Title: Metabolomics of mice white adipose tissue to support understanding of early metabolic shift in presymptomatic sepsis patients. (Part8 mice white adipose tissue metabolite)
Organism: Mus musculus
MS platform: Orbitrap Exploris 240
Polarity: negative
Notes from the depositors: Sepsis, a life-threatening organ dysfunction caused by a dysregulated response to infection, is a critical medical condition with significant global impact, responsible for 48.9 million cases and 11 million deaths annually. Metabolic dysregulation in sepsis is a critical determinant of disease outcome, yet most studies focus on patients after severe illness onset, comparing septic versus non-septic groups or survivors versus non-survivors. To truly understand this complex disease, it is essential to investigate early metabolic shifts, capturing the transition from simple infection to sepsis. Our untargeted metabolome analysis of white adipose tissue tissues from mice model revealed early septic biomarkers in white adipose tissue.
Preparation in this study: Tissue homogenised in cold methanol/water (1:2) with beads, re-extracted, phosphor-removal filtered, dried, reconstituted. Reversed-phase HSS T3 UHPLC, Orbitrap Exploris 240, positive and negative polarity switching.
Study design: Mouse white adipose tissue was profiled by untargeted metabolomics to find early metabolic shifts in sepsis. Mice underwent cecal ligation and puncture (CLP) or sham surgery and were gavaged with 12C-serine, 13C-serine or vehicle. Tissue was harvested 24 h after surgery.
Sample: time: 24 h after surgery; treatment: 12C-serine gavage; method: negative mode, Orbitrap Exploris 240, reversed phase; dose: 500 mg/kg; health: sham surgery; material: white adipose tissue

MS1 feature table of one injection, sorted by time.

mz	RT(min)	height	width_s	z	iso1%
174.865	6.79	5.0e4	47	-	-
168.989	6.79	4.5e4	4	-	-
193.839	6.79	4.5e4	61	-	-
256.867	6.79	3.6e4	15	-	-
394.903	6.79	2.9e4	3	-	-
240.872	6.80	7.1e4	95	-	-
216.863	6.80	4.1e4	20	-	-
279.866	6.80	3.2e4	28	-	-
233.861	6.81	1.4e5	63	-	-
223.901	6.81	7.3e4	31	-	-
219.951	6.81	4.3e4	11	-	-
94.917	6.81	3.5e4	43	-	-
271.064	6.83	5.5e4	3	-	-
252.881	6.83	2.9e4	75	-	-
245.887	6.84	6.6e4	55	-	-
367.013	6.84	5.7e4	2	-	-
331.036	6.84	5.4e4	2	-	-
224.909	6.84	3.7e4	34	-	-
195.904	6.84	3.2e4	19	-	-
606.735	6.84	2.7e4	32	-	-
236.979	6.85	1.1e5	4	-	-
222.902	6.85	2.7e4	12	-	-
349.916	6.86	1.4e5	3	-	-
319.924	6.86	6.8e4	3	-	-
302.913	6.86	6.4e4	3	-	-
294.880	6.86	5.6e4	5	-	-
295.880	6.86	4.7e4	5	-	-
302.995	6.86	3.6e4	3	-	-
505.801	6.86	3.1e4	82	-	-
250.884	6.87	5.2e4	34	-	-
212.864	6.87	3.2e4	61	-	-
210.867	6.88	7.5e4	44	-	-
466.748	6.88	3.2e4	38	-	-
206.855	6.89	5.8e4	29	-	-
289.141	6.90	1.2e5	3	-	-
357.128	6.90	8.8e4	3	-	-
243.135	6.90	6.2e4	3	-	-
270.971	6.91	5.2e4	55	-	-
136.984	6.91	3.6e4	56	-	-
690.694	6.91	2.8e4	17	-	-
